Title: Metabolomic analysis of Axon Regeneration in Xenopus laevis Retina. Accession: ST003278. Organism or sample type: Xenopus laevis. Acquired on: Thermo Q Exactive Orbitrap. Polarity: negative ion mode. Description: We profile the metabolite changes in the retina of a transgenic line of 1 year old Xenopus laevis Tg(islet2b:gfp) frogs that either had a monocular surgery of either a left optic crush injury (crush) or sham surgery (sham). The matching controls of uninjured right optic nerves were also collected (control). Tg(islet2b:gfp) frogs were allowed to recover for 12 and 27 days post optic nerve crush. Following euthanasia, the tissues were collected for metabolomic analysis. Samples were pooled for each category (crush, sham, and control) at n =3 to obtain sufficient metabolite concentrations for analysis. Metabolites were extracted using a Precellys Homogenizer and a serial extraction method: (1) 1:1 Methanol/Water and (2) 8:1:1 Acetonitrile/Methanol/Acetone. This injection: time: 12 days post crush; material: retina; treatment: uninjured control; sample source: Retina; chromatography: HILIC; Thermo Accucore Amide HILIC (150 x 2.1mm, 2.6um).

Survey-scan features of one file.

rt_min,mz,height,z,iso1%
11.27,132.867,5.9e3,-,-
11.32,91.002,2.8e4,-,-
11.39,164.835,4.2e4,-,-
11.39,119.034,3.5e4,-,-
11.39,132.867,3.0e4,-,-
11.39,180.972,2.5e4,-,-
11.39,134.865,1.1e4,-,-
11.39,82.953,1.1e4,-,-
11.39,248.960,1.0e4,-,-
11.39,158.846,9.0e3,-,-
11.39,421.227,7.4e3,-,-
11.39,194.988,6.1e3,-,-
11.39,170.943,5.3e3,-,-
11.39,218.093,4.8e3,-,-
11.39,316.948,4.6e3,-,-
11.39,208.934,4.6e3,-,-
11.39,166.832,4.1e3,-,-
11.39,262.976,3.9e3,-,-
11.39,187.860,3.5e3,-,-
11.40,105.959,7.3e3,-,-
11.49,132.867,4.4e4,-,-
11.49,174.955,2.9e4,-,-
11.49,119.034,2.9e4,-,-
11.49,134.865,2.2e4,-,-
11.49,188.971,1.8e4,-,-
11.49,158.846,1.6e4,-,-
11.49,248.960,1.5e4,-,-
11.49,136.862,1.4e4,-,-
11.49,258.916,9.5e3,-,-
11.49,166.832,8.8e3,-,-
11.49,128.959,8.7e3,-,-
11.49,210.061,7.7e3,-,-
11.49,189.857,7.5e3,-,-
11.49,187.860,7.5e3,-,-
11.49,262.976,6.3e3,-,-
11.49,102.956,5.4e3,-,-
11.49,316.948,4.8e3,-,-
11.49,113.988,3.4e3,-,-
11.53,195.810,3.9e4,-,-
11.54,105.018,4.2e4,-,-
11.54,80.974,3.7e4,-,-
11.54,134.864,3.0e4,-,-
11.54,180.972,2.7e4,-,-
11.54,82.953,2.2e4,-,-
11.54,82.971,1.3e4,-,-
11.54,92.006,9.4e3,-,-
11.54,194.988,7.3e3,-,-
11.54,421.227,6.3e3,-,-
11.54,155.873,5.2e3,-,-
11.54,92.927,4.7e3,-,-
11.54,244.985,3.8e3,-,-
11.58,208.934,9.3e3,-,-
11.67,195.810,3.8e4,-,-
11.68,105.018,4.0e4,-,-
11.68,82.953,2.1e4,-,-
11.68,80.974,2.1e4,-,-
11.70,119.034,1.3e4,-,-
11.70,187.860,1.3e4,-,-
11.70,174.955,9.0e3,-,-
11.70,170.870,8.4e3,-,-
11.70,166.832,8.0e3,-,-
11.70,84.950,7.3e3,-,-
11.70,102.956,4.9e3,-,-
11.77,82.953,6.6e4,-,-
11.77,80.974,6.3e4,-,-
11.77,119.034,3.4e4,-,-
11.77,190.928,2.3e4,-,-
11.77,170.870,1.8e4,-,-
11.77,180.972,1.6e4,-,-
11.77,92.006,1.5e4,-,-
11.77,94.989,1.1e4,-,-
11.77,93.007,6.7e3,-,-
11.77,158.990,4.8e3,-,-
11.79,134.864,3.7e4,-,-
11.79,158.846,2.7e4,-,-
11.79,187.860,2.4e4,-,-
11.79,189.857,1.6e4,-,-
11.79,166.832,1.3e4,-,-
11.79,188.971,5.3e3,-,-
11.79,162.834,3.2e3,-,-
11.79,119.946,2.9e3,-,-
11.84,190.928,1.7e4,-,-
11.84,255.822,8.4e3,-,-
11.84,257.819,7.9e3,-,-
11.84,316.948,5.5e3,-,-
11.84,262.976,5.5e3,-,-
11.84,330.964,5.0e3,-,-
11.84,126.880,4.6e3,-,-
11.84,191.855,3.4e3,-,-
11.84,140.985,3.4e3,-,-
11.89,134.864,5.5e4,-,-
11.89,134.865,3.6e4,-,-
11.89,158.846,2.9e4,-,-
11.89,180.972,2.6e4,-,-
11.89,189.857,2.5e4,-,-
11.89,136.862,2.5e4,-,-
11.89,127.000,1.9e4,-,-
11.89,166.832,1.8e4,-,-
11.89,180.899,1.6e4,-,-
11.89,248.960,1.4e4,-,-
11.89,174.955,1.3e4,-,-
11.89,128.958,1.2e4,-,-
11.89,136.861,8.3e3,-,-
11.89,155.873,8.1e3,-,-
11.89,194.988,7.4e3,-,-
11.89,186.883,5.5e3,-,-
11.89,146.938,5.4e3,-,-
11.89,129.975,4.6e3,-,-
11.89,164.926,4.5e3,-,-
11.89,138.859,3.9e3,-,-
11.89,238.931,3.6e3,-,-
11.89,189.931,3.5e3,-,-
11.89,157.872,3.4e3,-,-
11.89,196.946,3.2e3,-,-
11.89,128.877,3.1e3,-,-
11.91,82.953,6.6e4,-,-
11.91,80.974,4.5e4,-,-
11.91,92.006,1.2e4,-,-
11.91,102.956,1.2e4,-,-
11.91,218.959,6.4e3,-,-
11.98,132.867,5.5e4,-,-
11.98,134.864,3.2e4,-,-
11.98,134.865,2.3e4,-,-
11.98,189.857,2.0e4,-,-
11.98,158.846,1.9e4,-,-
11.98,136.862,1.5e4,-,-
11.98,155.873,7.6e3,-,-
12.03,119.034,2.2e4,-,-
12.03,180.972,1.2e4,-,-
12.03,107.993,6.2e3,-,-
12.03,248.960,5.1e3,-,-
12.09,82.971,3.0e4,-,-
12.09,173.084,1.4e4,-,-
12.09,196.811,7.7e3,-,-
12.09,144.991,7.5e3,-,-
12.09,105.959,5.9e3,-,-
12.09,172.084,5.3e3,-,-
12.10,172.083,8.6e3,-,-
12.10,156.055,3.8e3,-,-
12.12,189.858,5.1e4,-,-
12.12,136.862,5.0e4,-,-
12.12,204.944,4.8e4,-,-
12.12,212.979,3.9e4,-,-
12.12,193.815,3.0e4,-,-
12.12,180.899,2.4e4,-,-
12.12,128.959,2.2e4,-,-
12.12,136.861,1.7e4,-,-
12.12,198.808,1.6e4,-,-
12.12,155.873,1.6e4,-,-
12.12,135.970,1.5e4,-,-
12.12,248.960,1.5e4,-,-
12.12,196.811,1.2e4,-,-
12.12,255.822,1.0e4,-,-
12.12,257.819,9.8e3,-,-
12.12,157.872,6.2e3,-,-
12.12,172.090,6.0e3,-,-
12.12,498.280,4.8e3,-,-
12.12,284.081,4.8e3,-,-
12.12,179.841,4.1e3,-,-
12.12,140.985,3.9e3,-,-
12.12,142.896,3.4e3,-,-
12.12,259.816,3.3e3,-,-
12.12,157.870,3.2e3,-,-
12.14,214.135,3.3e4,-,-
12.14,144.991,1.3e4,-,-
12.14,236.087,1.2e4,-,-
12.14,287.084,6.1e3,-,-
12.16,170.870,4.8e4,-,-
12.16,190.928,4.5e4,-,-
12.16,160.843,3.0e4,-,-
12.16,184.886,2.6e4,-,-
12.16,186.883,1.6e4,-,-
12.16,174.955,1.5e4,-,-
12.16,194.915,1.4e4,-,-
12.16,134.894,8.6e3,-,-
12.16,105.959,7.9e3,-,-
12.16,172.083,7.7e3,-,-
12.16,238.932,4.1e3,-,-
12.16,102.956,3.8e3,-,-
12.16,146.965,3.5e3,-,-
12.19,84.950,4.9e4,-,-
12.19,127.000,3.4e4,-,-
12.19,180.972,3.2e4,-,-
12.19,166.832,2.6e4,-,-
12.19,119.034,2.6e4,-,-
12.19,209.068,2.4e4,-,-
12.19,194.988,1.4e4,-,-
12.19,107.993,1.2e4,-,-
12.19,126.935,1.1e4,-,-
12.19,135.970,1.1e4,-,-
12.19,258.916,8.0e3,-,-
12.19,232.109,5.8e3,-,-
12.19,119.946,5.1e3,-,-
12.21,362.970,9.2e3,-,-
12.21,128.932,7.6e3,-,-
12.28,182.988,8.7e3,-,-
12.29,158.990,4.1e4,1,5
12.29,68.994,1.2e4,-,-
12.29,178.977,1.0e4,-,-
12.33,204.944,3.6e4,-,-
12.33,134.865,3.4e4,-,-
12.33,187.860,3.2e4,-,-
12.33,119.034,3.1e4,-,-
12.33,180.972,2.6e4,-,-
12.33,136.862,2.3e4,-,-
12.33,189.857,2.2e4,-,-
12.33,127.000,2.2e4,-,-
12.33,158.846,2.1e4,-,-
12.33,180.899,1.5e4,-,-
12.33,248.960,1.2e4,-,-
12.33,174.955,9.5e3,-,-
12.33,166.832,9.3e3,-,-
12.33,155.873,8.7e3,-,-
12.33,136.861,8.4e3,-,-
12.38,134.864,5.3e4,-,-
12.38,190.928,3.2e4,-,-
12.38,107.993,2.2e4,-,-
12.38,102.956,2.1e4,-,-
12.38,128.959,2.0e4,-,-
12.38,194.915,1.1e4,-,-
12.38,96.986,1.0e4,-,-
12.38,89.023,8.3e3,-,-
12.38,129.975,6.3e3,-,-
12.38,188.971,5.8e3,-,-
12.38,137.008,4.9e3,-,-
12.38,88.003,4.1e3,-,-
12.38,75.007,3.5e3,-,-
12.42,156.056,5.8e3,-,-
12.43,162.838,2.3e4,-,-
12.43,135.970,8.7e3,-,-
12.43,594.322,6.7e3,1,37
12.43,231.071,6.0e3,-,-
12.43,136.891,4.5e3,-,-
12.43,418.081,4.3e3,-,-
12.43,110.999,4.1e3,-,-
12.43,145.050,3.6e3,-,-
12.43,112.987,3.5e3,-,-
12.43,518.074,3.0e3,-,-
12.45,212.979,6.2e4,1,5
12.45,214.135,5.0e4,-,-
12.45,158.990,4.7e4,-,-
12.45,186.103,3.8e4,-,-
12.45,193.815,3.7e4,-,-
12.45,162.982,3.6e4,1,5
12.45,244.985,3.0e4,-,-
12.45,228.994,2.3e4,-,-
12.45,134.864,2.2e4,-,-
12.45,344.979,1.9e4,-,-
12.45,198.808,1.8e4,-,-
12.45,144.991,1.8e4,-,-
12.45,126.935,1.7e4,-,-
12.45,421.227,1.6e4,1,21
12.45,168.989,1.3e4,-,-
12.45,196.811,1.2e4,-,-
12.45,178.977,1.1e4,-,-
12.45,172.083,1.0e4,-,-
12.45,386.075,9.8e3,-,-
12.45,294.982,9.6e3,-,-
12.45,128.932,9.0e3,-,-
12.45,325.184,8.6e3,-,-
12.45,155.873,8.0e3,-,-
12.45,311.169,7.6e3,-,-
12.45,265.148,6.8e3,-,-
12.45,117.018,6.4e3,-,-
12.45,336.078,5.6e3,-,-
12.45,345.183,5.2e3,-,-
12.45,190.894,5.0e3,-,-
12.45,484.264,4.3e3,-,-
12.45,438.243,3.9e3,-,-
12.45,164.899,3.6e3,-,-
12.45,248.973,3.6e3,-,-
12.47,172.083,1.4e4,-,-
12.47,134.894,1.4e4,-,-
12.47,246.125,6.4e3,-,-
12.52,160.841,4.8e4,-,-
12.52,162.838,4.7e4,-,-
12.54,107.993,1.3e4,-,-
12.54,201.122,6.0e3,-,-
12.54,172.092,5.1e3,-,-
12.56,82.971,6.3e4,-,-
12.56,128.932,1.1e4,-,-
12.56,232.109,8.5e3,-,-
12.56,391.189,8.1e3,-,-
12.56,118.004,4.0e3,-,-
12.57,134.864,5.5e4,-,-
12.57,84.950,4.1e4,-,-
12.57,136.862,2.8e4,-,-
12.57,155.873,1.2e4,-,-
12.57,178.977,1.2e4,-,-
12.57,136.861,8.2e3,-,-
12.57,260.141,7.6e3,-,-
12.57,142.896,4.3e3,-,-
12.57,259.001,3.1e3,-,-
12.57,439.684,3.0e3,-,-
12.59,186.103,4.0e4,-,-
12.59,200.119,3.6e4,-,-
12.59,182.988,1.1e4,-,-
12.59,312.973,8.3e3,-,-
12.59,215.138,6.1e3,-,-
12.59,258.985,5.9e3,-,-
12.59,230.007,2.9e3,-,-
12.63,173.084,2.4e4,-,-
12.63,188.897,7.8e3,-,-
12.63,150.889,3.8e3,-,-
12.66,88.987,3.5e3,-,-
12.70,187.860,5.7e4,-,-
12.70,136.862,4.6e4,-,-
12.70,158.846,4.4e4,-,-
12.70,189.857,3.3e4,-,-
12.70,204.944,2.8e4,-,-
12.70,180.972,2.8e4,-,-
12.70,127.000,2.7e4,-,-
12.70,119.034,2.4e4,-,-
12.70,190.928,2.2e4,-,-
12.70,166.832,2.0e4,-,-
12.70,184.886,1.8e4,-,-
12.70,128.959,1.7e4,-,-
12.70,136.861,1.6e4,-,-
12.70,180.899,1.5e4,-,-
12.70,218.959,1.3e4,-,-
12.70,155.873,1.2e4,-,-
12.70,248.960,1.2e4,-,-
12.70,255.822,1.1e4,-,-
12.70,257.819,1.0e4,-,-
12.70,223.849,8.0e3,-,-
12.70,156.056,5.0e3,-,-
12.70,177.844,4.6e3,-,-
12.70,119.946,4.6e3,-,-
12.70,140.912,3.5e3,-,-
12.70,179.841,3.2e3,-,-
12.71,158.990,5.1e4,-,-
12.75,256.919,5.2e3,-,-
12.75,156.056,5.2e3,-,-
12.77,84.950,3.4e4,-,-
12.78,169.833,3.3e3,-,-
12.80,105.959,7.5e3,-,-
12.80,339.200,4.8e3,1,32
12.82,134.865,6.3e4,-,-
12.82,187.860,5.9e4,-,-
12.82,136.862,5.0e4,-,-
12.82,158.846,4.8e4,-,-
12.82,158.990,4.5e4,1,5
12.82,219.855,4.1e4,-,-
12.82,221.852,3.9e4,-,-
12.82,189.857,3.8e4,-,-
12.82,180.972,3.4e4,-,-
12.82,127.000,3.1e4,-,-
12.82,119.034,2.9e4,-,-
12.82,204.944,2.4e4,-,-
12.82,170.870,2.4e4,-,-
12.82,166.832,2.2e4,1,13
12.82,184.886,1.9e4,-,-
12.82,255.822,1.8e4,-,-
12.82,136.861,1.7e4,-,-
12.82,194.988,1.7e4,-,-
12.82,257.819,1.7e4,-,-
12.82,248.960,1.6e4,-,-
12.82,262.976,1.5e4,-,-
12.82,178.977,1.4e4,-,-
12.82,182.988,1.3e4,-,-
12.82,172.867,1.3e4,-,-
12.82,194.915,1.3e4,-,-
12.82,223.849,1.2e4,-,-
12.82,218.959,1.2e4,-,-
12.82,200.805,1.2e4,-,-
12.82,129.975,1.2e4,-,-
12.82,138.859,6.7e3,-,-
12.82,119.946,6.5e3,-,-
12.82,174.955,6.4e3,-,-
12.82,146.965,5.2e3,-,-
12.82,142.896,4.4e3,-,-
12.82,209.004,3.5e3,-,-
12.82,182.896,3.2e3,-,-
12.82,157.872,3.2e3,-,-
12.82,102.956,3.2e3,-,-
12.84,68.994,1.3e4,-,-
12.84,179.841,4.6e3,-,-
12.84,277.131,3.4e3,-,-
12.84,238.093,3.0e3,-,-
12.85,212.979,5.9e4,-,-
12.85,144.991,1.8e4,-,-
12.85,222.080,1.1e4,-,-
12.85,172.090,1.0e4,-,-
12.85,136.891,9.7e3,-,-
12.85,298.096,7.1e3,-,-
12.85,166.915,6.9e3,-,-
12.85,172.940,4.6e3,-,-
12.85,137.008,4.1e3,-,-
12.85,182.022,4.0e3,-,-
12.87,156.056,7.5e3,-,-
12.87,383.157,7.0e3,-,-
12.91,158.990,4.8e4,-,-
12.92,134.864,5.5e4,-,-
12.92,119.034,4.1e4,-,-
12.92,158.846,2.8e4,-,-
12.92,94.989,2.8e4,-,-
12.92,128.959,2.0e4,-,-
12.92,107.993,2.0e4,-,-
12.92,180.972,1.5e4,-,-
12.92,127.000,1.3e4,-,-
